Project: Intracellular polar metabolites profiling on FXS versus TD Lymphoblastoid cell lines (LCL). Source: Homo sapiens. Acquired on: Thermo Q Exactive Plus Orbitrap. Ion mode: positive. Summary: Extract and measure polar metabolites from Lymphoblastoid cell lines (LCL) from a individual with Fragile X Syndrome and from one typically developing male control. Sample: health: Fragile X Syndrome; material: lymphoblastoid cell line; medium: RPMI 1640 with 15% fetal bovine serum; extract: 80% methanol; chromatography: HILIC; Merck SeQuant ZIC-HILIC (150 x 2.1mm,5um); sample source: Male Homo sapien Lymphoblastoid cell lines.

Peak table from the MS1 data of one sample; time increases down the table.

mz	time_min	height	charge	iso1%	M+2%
123.117	9.67	3.5e4	-	-	-
190.050	9.67	3.5e4	-	-	-
140.034	9.67	2.9e4	-	-	-
133.076	9.67	2.9e4	-	-	-
416.882	9.67	2.8e4	-	-	-
286.958	9.67	2.4e4	-	-	-
447.067	9.69	9.5e4	-	-	-
258.662	9.69	6.8e4	-	-	-
131.082	9.69	5.9e4	-	-	-
122.060	9.69	2.5e4	-	-	-
198.149	9.69	2.4e4	-	-	-
97.065	9.69	2.3e4	-	-	-
529.986	9.72	1.0e5	-	-	-
103.087	9.72	4.4e4	-	-	-
567.969	9.72	4.1e4	-	-	-
158.081	9.72	4.0e4	-	-	-
135.117	9.72	3.5e4	-	-	-
164.930	9.72	2.4e4	-	-	-
310.113	9.74	1.6e5	-	-	-
747.907	9.74	5.1e4	-	-	-
324.059	9.74	4.7e4	-	-	-
178.035	9.74	4.4e4	-	-	-
202.107	9.74	4.0e4	-	-	-
288.253	9.74	3.7e4	-	-	-
292.102	9.74	3.2e4	-	-	-
167.081	9.74	3.2e4	-	-	-
155.081	9.74	2.9e4	-	-	-
160.108	9.74	2.9e4	-	-	-
438.378	9.74	2.6e4	-	-	-
309.094	9.76	2.6e5	-	-	-
725.925	9.76	2.0e5	1	25	22
273.037	9.76	8.3e4	-	-	-
105.104	9.79	1.3e5	-	-	-
347.149	9.79	5.3e4	-	-	-
400.244	9.79	4.3e4	-	-	-
260.011	9.79	3.4e4	-	-	-
188.005	9.79	2.9e4	-	-	-
553.060	9.81	1.5e5	-	-	-
546.998	9.81	1.1e5	1	29	-
348.070	9.81	8.0e4	-	-	-
212.104	9.81	7.8e4	-	-	-
132.121	9.81	7.4e4	-	-	-
94.045	9.81	5.4e4	-	-	-
124.044	9.81	4.0e4	-	-	-
212.081	9.81	3.9e4	-	-	-
79.022	9.81	3.5e4	-	-	-
212.164	9.81	3.3e4	-	-	-
183.102	9.81	3.2e4	-	-	-
205.082	9.81	2.8e4	-	-	-
216.123	9.81	2.6e4	-	-	-
324.217	9.81	2.5e4	-	-	-
131.165	9.81	2.5e4	-	-	-
586.976	9.81	2.3e4	-	-	-
627.948	9.84	3.7e5	1	28	18
208.100	9.84	1.0e5	-	-	-
525.029	9.84	9.2e4	-	-	-
212.084	9.84	8.4e4	-	-	-
104.097	9.84	8.3e4	-	-	-
389.184	9.84	7.3e4	-	-	-
104.118	9.84	6.2e4	-	-	-
212.127	9.84	4.5e4	-	-	-
97.027	9.84	3.3e4	-	-	-
200.237	9.84	3.2e4	-	-	-
313.175	9.84	3.1e4	-	-	-
575.030	9.84	3.0e4	-	-	-
78.034	9.84	3.0e4	-	-	-
113.060	9.84	2.6e4	-	-	-
322.273	9.84	2.5e4	-	-	-
103.062	9.86	1.2e5	-	-	-
214.098	9.86	1.1e5	-	-	-
104.114	9.86	5.3e4	-	-	-
507.971	9.86	5.2e4	-	-	-
136.056	9.86	3.9e4	-	-	-
126.066	9.86	3.7e4	-	-	-
167.013	9.86	3.2e4	-	-	-
262.050	9.86	3.0e4	-	-	-
212.105	9.88	8.1e4	-	-	-
212.086	9.88	7.4e4	-	-	-
213.094	9.88	6.4e4	-	-	-
130.164	9.88	3.9e4	-	-	-
221.017	9.88	3.4e4	-	-	-
173.128	9.88	3.2e4	-	-	-
297.242	9.88	3.2e4	-	-	-
281.099	9.88	2.8e4	-	-	-
298.114	9.91	7.8e4	-	-	-
551.952	9.91	5.1e4	-	-	-
215.094	9.91	5.0e4	-	-	-
567.061	9.91	4.0e4	-	-	-
649.930	9.91	3.3e4	-	-	-
223.180	9.91	3.3e4	-	-	-
247.093	9.91	3.2e4	-	-	-
176.143	9.91	2.8e4	-	-	-
187.108	9.91	2.5e4	-	-	-
337.171	9.93	4.4e4	-	-	-
130.164	9.93	4.2e4	-	-	-
208.133	9.93	3.7e4	-	-	-
236.149	9.93	3.6e4	-	-	-
137.059	9.96	1.0e5	-	-	-
426.991	9.96	6.5e4	-	-	-
97.029	9.96	4.8e4	-	-	-
612.120	9.96	4.1e4	-	-	-
450.066	9.96	2.7e4	-	-	-
98.984	9.96	2.6e4	-	-	-
228.123	9.96	2.5e4	-	-	-
265.111	9.98	4.0e5	1	15	-
122.071	9.98	1.4e5	-	-	-
176.037	9.98	8.4e4	-	-	-
260.196	9.98	6.5e4	-	-	-
191.066	9.98	4.8e4	-	-	-
303.047	9.98	4.4e4	-	-	-
91.029	9.98	3.9e4	-	-	-
274.014	9.98	3.1e4	-	-	-
211.096	9.98	2.9e4	-	-	-
176.092	9.98	2.7e4	-	-	-
617.947	10.01	1.8e5	-	-	-
589.044	10.01	1.0e5	-	-	-
182.117	10.01	3.5e4	-	-	-
125.096	10.01	3.2e4	-	-	-
142.050	10.01	2.3e4	-	-	-
146.117	10.03	1.7e5	-	-	-
706.224	10.03	9.8e4	-	-	-
195.005	10.03	5.4e4	-	-	-
221.074	10.03	2.7e4	-	-	-
300.201	10.03	2.7e4	-	-	-
261.221	10.03	2.4e4	-	-	-
123.092	10.03	2.3e4	-	-	-
88.048	10.03	2.3e4	-	-	-
705.794	10.05	8.1e4	-	-	-
364.064	10.05	7.5e4	-	-	-
268.103	10.05	5.8e4	-	-	-
144.048	10.05	3.2e4	-	-	-
188.005	10.05	3.2e4	-	-	-
319.113	10.05	3.2e4	-	-	-
167.118	10.05	3.0e4	-	-	-
172.146	10.05	2.9e4	-	-	-
147.984	10.05	2.8e4	-	-	-
618.072	10.08	1.7e5	-	-	-
617.821	10.08	1.4e5	2	78	-
205.154	10.08	8.7e4	-	-	-
214.253	10.08	2.3e4	-	-	-
618.197	10.10	1.6e5	-	-	-
705.938	10.10	1.2e5	-	-	-
706.510	10.10	6.8e4	-	-	-
618.448	10.10	4.8e4	-	-	-
170.092	10.10	2.9e4	-	-	-
706.081	10.13	1.5e5	-	-	-
529.986	10.13	1.1e5	-	-	-
706.367	10.13	1.1e5	-	-	-
134.045	10.13	8.1e4	-	-	-
177.050	10.13	7.4e4	-	-	-
218.211	10.13	4.0e4	-	-	-
261.037	10.13	2.8e4	-	-	-
617.696	10.15	7.5e4	-	-	-
823.759	10.15	6.6e4	-	-	-
240.924	10.15	3.6e4	-	-	-
140.143	10.15	3.2e4	-	-	-
202.144	10.15	3.1e4	-	-	-
823.593	10.15	3.1e4	-	-	-
117.066	10.17	2.9e4	-	-	-
112.112	10.17	2.4e4	-	-	-
744.081	10.20	1.4e5	1	34	-
375.114	10.20	7.1e4	-	-	-
305.097	10.20	4.9e4	-	-	-
417.376	10.20	3.6e4	-	-	-
250.093	10.20	3.0e4	-	-	-
350.155	10.22	6.8e4	-	-	-
87.056	10.22	4.0e4	-	-	-
133.086	10.22	2.8e4	-	-	-
204.007	10.22	2.6e4	-	-	-
174.087	10.22	2.4e4	-	-	-
146.092	10.22	2.3e4	-	-	-
200.128	10.25	7.2e4	-	-	-
427.094	10.25	4.2e4	-	-	-
130.155	10.25	3.3e4	-	-	-
188.128	10.25	3.1e4	-	-	-
133.076	10.25	2.7e4	-	-	-
208.133	10.25	2.7e4	-	-	-
126.128	10.25	2.6e4	-	-	-
134.096	10.25	2.5e4	-	-	-
75.094	10.25	2.4e4	-	-	-
177.127	10.25	2.3e4	-	-	-
152.082	10.25	2.3e4	-	-	-
277.103	10.27	2.1e5	-	-	-
414.884	10.27	8.1e4	-	-	-
288.253	10.27	2.9e4	-	-	-
203.223	10.27	2.5e4	-	-	-
85.065	10.27	2.5e4	-	-	-
113.060	10.27	2.5e4	-	-	-
343.123	10.27	2.4e4	-	-	-
404.025	10.30	1.1e5	-	-	-
379.915	10.30	9.8e4	-	-	-
284.052	10.30	4.1e4	-	-	-
330.072	10.32	6.3e4	-	-	-
130.154	10.32	5.5e4	-	-	-
190.050	10.32	3.5e4	-	-	-
171.141	10.32	2.6e4	-	-	-
214.253	10.32	2.4e4	-	-	-
134.117	10.34	1.8e5	-	-	-
262.906	10.34	1.3e5	-	-	-
183.974	10.34	7.1e4	-	-	-
458.847	10.34	4.9e4	-	-	-
151.086	10.34	3.4e4	-	-	-
184.169	10.34	2.8e4	-	-	-
120.081	10.34	2.8e4	-	-	-
228.123	10.34	2.5e4	-	-	-
278.880	10.34	2.5e4	-	-	-
436.866	10.37	8.0e4	-	-	-
104.110	10.37	4.5e4	-	-	-
316.961	10.37	3.5e4	-	-	-
290.145	10.37	2.9e4	-	-	-
212.164	10.37	2.7e4	-	-	-
300.891	10.37	2.6e4	-	-	-
165.102	10.37	2.5e4	-	-	-
196.133	10.37	2.2e4	-	-	-
142.948	10.39	2.9e5	-	-	-
263.087	10.39	5.9e4	-	-	-
380.857	10.39	5.4e4	-	-	-
373.911	10.39	4.2e4	-	-	-
261.109	10.39	4.0e4	-	-	-
78.880	10.39	3.9e4	-	-	-
360.149	10.39	3.3e4	-	-	-
238.165	10.39	3.1e4	-	-	-
200.164	10.39	2.8e4	-	-	-
153.102	10.39	2.6e4	-	-	-
181.122	10.39	2.5e4	-	-	-
290.268	10.39	2.5e4	-	-	-
336.139	10.42	5.4e4	-	-	-
167.013	10.42	3.2e4	-	-	-
622.069	10.44	5.2e4	-	-	-
103.955	10.44	3.7e4	-	-	-
312.237	10.44	3.4e4	-	-	-
300.201	10.44	3.2e4	-	-	-
437.345	10.44	3.0e4	-	-	-
187.108	10.44	2.2e4	-	-	-
188.091	10.44	2.1e4	-	-	-
746.097	10.47	1.1e5	-	-	-
175.144	10.47	8.7e4	-	-	-
484.276	10.47	4.7e4	-	-	-
707.788	10.47	4.6e4	-	-	-
322.965	10.47	3.9e4	-	-	-
382.865	10.47	3.3e4	-	-	-
131.165	10.47	2.4e4	-	-	-
993.905	10.49	1.8e5	-	-	-
234.077	10.49	1.1e5	-	-	-
78.897	10.49	8.8e4	-	-	-
91.991	10.49	4.2e4	-	-	-
699.498	10.49	3.0e4	-	-	-
993.503	10.51	2.7e5	-	-	-
621.944	10.51	9.0e4	-	-	-
707.643	10.51	5.8e4	-	-	-
129.139	10.51	4.3e4	-	-	-
340.080	10.51	3.8e4	-	-	-
699.783	10.51	3.7e4	-	-	-
182.117	10.51	2.8e4	-	-	-
195.088	10.51	2.8e4	-	-	-
288.253	10.51	2.2e4	-	-	-
827.753	10.54	3.0e5	-	-	-
993.303	10.54	1.8e5	1	41	-
994.105	10.54	1.4e5	-	-	-
993.102	10.54	1.2e5	-	-	-
78.913	10.54	6.9e4	-	-	-
92.046	10.54	4.3e4	-	-	-
78.929	10.54	4.2e4	-	-	-
158.922	10.54	3.6e4	-	-	-
125.082	10.54	3.0e4	-	-	-
78.849	10.54	2.6e4	-	-	-
621.192	10.56	4.0e5	2	75	-
993.704	10.56	2.3e5	-	-	-
78.881	10.56	1.1e5	-	-	-
92.009	10.56	5.7e4	-	-	-
92.028	10.56	5.5e4	-	-	-
619.315	10.56	3.4e4	-	-	-
303.920	10.56	3.2e4	-	-	-
89.108	10.56	2.7e4	-	-	-
78.945	10.56	2.6e4	-	-	-
710.649	10.59	2.6e5	-	-	-
621.067	10.59	2.0e5	-	-	-
621.819	10.59	1.6e5	-	-	-
78.865	10.59	7.2e4	-	-	-
164.930	10.59	6.0e4	-	-	-
135.117	10.59	2.6e4	-	-	-
828.756	10.61	2.8e5	-	-	-
238.038	10.61	1.5e5	-	-	-
201.972	10.61	4.2e4	-	-	-
142.938	10.61	2.9e4	-	-	-
122.060	10.61	2.7e4	-	-	-
240.143	10.61	2.5e4	-	-	-
76.076	10.64	3.7e5	-	-	-
365.105	10.64	1.3e5	-	-	-
206.154	10.64	4.3e4	-	-	-
703.361	10.64	3.7e4	-	-	-
242.999	10.64	3.5e4	-	-	-
97.065	10.64	2.9e4	-	-	-
712.218	10.66	8.8e4	-	-	-
707.930	10.66	5.4e4	-	-	-
703.646	10.66	5.0e4	-	-	-
252.144	10.66	3.4e4	-	-	-
147.055	10.66	3.1e4	-	-	-
712.361	10.68	9.9e4	-	-	-
699.642	10.68	4.6e4	-	-	-
590.089	10.71	3.2e4	-	-	-
198.112	10.71	3.2e4	-	-	-
635.141	10.73	1.7e5	1	23	-
712.505	10.73	9.8e4	-	-	-
712.647	10.73	6.3e4	-	-	-
277.103	10.73	5.2e4	-	-	-
248.076	10.73	4.2e4	-	-	-
188.176	10.73	4.0e4	-	-	-
202.107	10.73	3.1e4	-	-	-
200.164	10.73	3.1e4	-	-	-
102.055	10.73	2.9e4	-	-	-
712.075	10.76	1.2e5	-	-	-
669.078	10.76	1.1e5	-	-	-
830.752	10.76	5.9e4	3	96	-
307.083	10.78	4.1e5	2	22	-
148.060	10.78	4.0e5	-	-	-
258.110	10.78	1.3e5	-	-	-
830.585	10.78	6.6e4	3	97	-
711.932	10.78	5.2e4	-	-	-
358.233	10.78	4.2e4	-	-	-
484.116	10.78	3.3e4	-	-	-
91.029	10.78	3.3e4	-	-	-
129.139	10.78	3.2e4	-	-	-
246.242	10.78	3.2e4	-	-	-
195.088	10.78	3.1e4	-	-	-
261.221	10.78	3.0e4	-	-	-
236.149	10.78	2.9e4	-	-	-
146.092	10.78	2.6e4	-	-	-
133.086	10.78	2.6e4	-	-	-
170.092	10.78	2.5e4	-	-	-
162.112	10.81	1.1e5	-	-	-
259.021	10.81	5.5e4	-	-	-
263.087	10.83	9.3e4	-	-	-
212.128	10.83	3.2e4	-	-	-
707.502	10.83	3.0e4	-	-	-
289.162	10.85	1.8e5	-	-	-
215.154	10.85	1.5e5	-	-	-
523.971	10.85	1.5e5	-	-	-
249.071	10.85	1.3e5	-	-	-
528.941	10.85	7.2e4	-	-	-
203.175	10.85	5.5e4	-	-	-
524.955	10.85	5.0e4	-	-	-
215.094	10.85	4.2e4	-	-	-
261.130	10.85	4.0e4	-	-	-
208.133	10.85	3.4e4	-	-	-
103.095	10.85	3.2e4	-	-	-
204.123	10.85	2.3e4	-	-	-
388.181	10.88	3.6e5	1	19	-
506.959	10.88	1.7e5	-	-	-
506.943	10.88	1.6e5	1	23	19
530.033	10.88	1.2e5	-	-	-
604.921	10.88	7.5e4	-	-	-
212.104	10.88	6.3e4	-	-	-
626.903	10.88	4.9e4	-	-	-
300.201	10.88	2.5e4	-	-	-
171.141	10.88	2.2e4	-	-	-
569.953	10.88	2.2e4	-	-	-
212.084	10.90	6.9e4	-	-	-
300.974	10.90	3.2e4	-	-	-
81.070	10.90	2.8e4	-	-	-
444.031	10.93	1.2e5	-	-	-
261.109	10.93	6.4e4	-	-	-
623.442	10.93	2.8e4	-	-	-
142.938	10.95	6.8e4	-	-	-
212.105	10.95	6.7e4	-	-	-
130.164	10.95	4.9e4	-	-	-
240.142	10.95	3.3e4	-	-	-
244.190	10.95	2.9e4	-	-	-
228.195	10.95	2.4e4	-	-	-
138.128	10.95	2.3e4	-	-	-
212.108	10.95	2.2e4	-	-	-
257.153	10.98	1.7e5	-	-	-
288.253	10.98	3.3e4	-	-	-
79.022	10.98	2.9e4	-	-	-
210.149	10.98	2.6e4	-	-	-
227.164	10.98	2.5e4	-	-	-
225.184	10.98	2.4e4	-	-	-
310.008	11.00	5.0e4	-	-	-
128.082	11.00	3.7e4	-	-	-
124.035	11.00	2.7e4	-	-	-
377.228	11.00	2.6e4	-	-	-
126.128	11.02	3.3e4	-	-	-
223.180	11.02	3.2e4	-	-	-
151.086	11.02	3.2e4	-	-	-
254.160	11.02	3.2e4	-	-	-
241.184	11.02	3.1e4	-	-	-
212.128	11.02	3.1e4	-	-	-
106.065	11.02	2.8e4	-	-	-
110.097	11.02	2.6e4	-	-	-
105.074	11.02	2.5e4	-	-	-
212.086	11.05	5.7e4	-	-	-
130.155	11.05	4.5e4	-	-	-
133.061	11.05	2.8e4	-	-	-
135.080	11.05	2.3e4	-	-	-
222.116	11.07	1.1e5	-	-	-
157.079	11.07	6.5e4	-	-	-
222.148	11.07	2.3e4	-	-	-
322.992	11.10	1.3e5	-	-	-
341.003	11.10	1.2e5	-	-	-
362.984	11.10	9.8e4	-	-	-
